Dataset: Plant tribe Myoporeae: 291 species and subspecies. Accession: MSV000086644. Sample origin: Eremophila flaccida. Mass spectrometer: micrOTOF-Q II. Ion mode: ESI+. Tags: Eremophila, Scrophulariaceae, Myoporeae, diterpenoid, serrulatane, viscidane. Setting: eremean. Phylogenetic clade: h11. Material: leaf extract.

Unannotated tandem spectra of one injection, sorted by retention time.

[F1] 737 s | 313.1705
strong (>30%): 149.0232 153.0170 199.0758 227.0698 255.0646
medium (5-30%): 91.0542 200.0776 228.0737 273.0762
weak (<5%): 256.0748

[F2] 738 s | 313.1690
strong (>30%): 149.0230 153.0182 199.0743 227.0705 255.0633
medium (5-30%): 200.0811 228.0701 273.0756
weak (<5%): 91.0530 154.0201

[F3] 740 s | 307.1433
strong (>30%): 145.0279 177.0540
medium (5-30%): 117.0354 146.0304 178.0577
weak (<5%): 79.0532 135.0818 149.0601 149.0968 163.0737

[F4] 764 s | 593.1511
strong (>30%): 311.0536
medium (5-30%): 149.0566 209.0103 241.0397 269.0509 283.0591 293.0446 312.0624 329.0672 413.0992

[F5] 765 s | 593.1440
strong (>30%): 311.0529 329.0674
medium (5-30%): 107.0450 131.0495 209.0175 241.0499 267.0641 269.0441 293.0400 312.0574

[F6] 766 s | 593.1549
strong (>30%): 311.0562
medium (5-30%): 107.0460 131.0478 189.0653 269.0265 293.0411 312.0591 329.0601 371.0758 431.1127

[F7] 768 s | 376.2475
strong (>30%): 209.1312 275.1721 292.2056 292.2623 293.1836 302.1913 358.2458
medium (5-30%): 359.2563

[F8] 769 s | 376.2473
strong (>30%): 209.1293 292.1985 293.1921 302.1838
medium (5-30%): 219.1233 275.1792 294.1866 303.1905 358.2502

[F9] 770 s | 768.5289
strong (>30%): 376.2600 377.2598 393.2867
medium (5-30%): 378.2658 394.2940 394.3851

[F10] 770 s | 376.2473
strong (>30%): 209.1281 292.2014 293.1895 302.1848
medium (5-30%): 218.1299 275.1791 294.1823 303.1895 358.2450 359.2494

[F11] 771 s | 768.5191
strong (>30%): 376.2583 393.2873
medium (5-30%): 376.3571 377.2583 394.2849 395.2895
weak (<5%): 378.2592 410.1796

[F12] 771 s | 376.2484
strong (>30%): 209.1285 292.2014 293.1848 302.1852
medium (5-30%): 210.1260 218.1349 275.1695 294.1910 303.1877 358.2461

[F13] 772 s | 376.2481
strong (>30%): 209.1299 292.2026 293.1874 302.1863
medium (5-30%): 210.1234 218.1257 275.1775 294.1926 303.1858 358.2519

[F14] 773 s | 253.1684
strong (>30%): 93.0724 149.1300
medium (5-30%): 81.0678 105.0688 107.0848 121.1016 133.0996 147.1188 150.1367 189.1646

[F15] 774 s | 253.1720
strong (>30%): 93.0708 147.1171 149.1338
medium (5-30%): 105.0710 107.0846 109.0994 121.1010 133.1001 137.1313 189.1680

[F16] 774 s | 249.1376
strong (>30%): 95.0125
medium (5-30%): 79.0527 83.0491 119.0869 121.1024 147.0800
weak (<5%): 81.0705 91.0567 96.0155 129.0707

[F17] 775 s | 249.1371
strong (>30%): 83.0483 95.0127
medium (5-30%): 81.0698 96.0166 119.0870 121.1015 129.0710 147.0805
weak (<5%): 79.0532 93.0700

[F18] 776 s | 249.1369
strong (>30%): 83.0489 95.0128
medium (5-30%): 96.0154 119.0859 121.1012 129.0700 147.0803
weak (<5%): 81.0690 91.0545 93.0699

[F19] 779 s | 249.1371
strong (>30%): 83.0488 95.0129
medium (5-30%): 119.0853 121.1008 147.0802
weak (<5%): 79.0537 81.0697 93.0699 96.0160 129.0703

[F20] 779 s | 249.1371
strong (>30%): 83.0486 95.0128
medium (5-30%): 96.0157 119.0859 121.1011 147.0800
weak (<5%): 79.0536 91.0545 93.0695 129.0693

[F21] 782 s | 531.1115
strong (>30%): 107.0486 323.0542
medium (5-30%): 236.2562 283.0651 324.0598 325.0632 349.1515 411.0873 412.1022 511.1508

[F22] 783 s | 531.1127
strong (>30%): 323.0503
medium (5-30%): 107.0474 149.0539 305.0818 324.0609 341.0581 411.0827 412.0873 413.0931 484.6765

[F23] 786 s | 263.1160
strong (>30%): 69.0689 145.0270 177.0546
medium (5-30%): 107.0853 117.0328 146.0623 149.0568 178.0569 195.0546

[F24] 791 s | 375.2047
strong (>30%): 83.0504 95.0475 191.1427 201.1266 209.1258
medium (5-30%): 67.0521 133.1001 292.2033 293.1925 315.1891

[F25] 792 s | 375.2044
strong (>30%): 83.0486 95.0489 201.1267 315.1940
medium (5-30%): 95.0846 119.0844 173.0953 191.1451 269.2068 302.1850

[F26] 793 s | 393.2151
strong (>30%): 95.0489 175.1467 191.1397 201.1284 219.1356 297.1719 376.2562
medium (5-30%): 119.0844 133.1005 298.1694

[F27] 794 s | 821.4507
strong (>30%): 297.1726 333.2056 375.2179 393.2268
medium (5-30%): 113.0949 309.1696 315.1946 357.2111 376.2185 394.2287

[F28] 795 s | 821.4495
strong (>30%): 297.1743 375.2182 393.2276
medium (5-30%): 113.0947 201.1257 309.1668 315.1915 333.2042 357.2055 376.2246

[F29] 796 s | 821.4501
strong (>30%): 297.1701 309.1670 375.2182 393.2267
medium (5-30%): 113.0937 298.1820 315.1907 333.2027 357.2066 376.2153

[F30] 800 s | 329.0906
strong (>30%): 149.0243 153.0185 199.0733 227.0689 255.0638
medium (5-30%): 177.0558 200.0758 228.0729 256.0880 273.0820
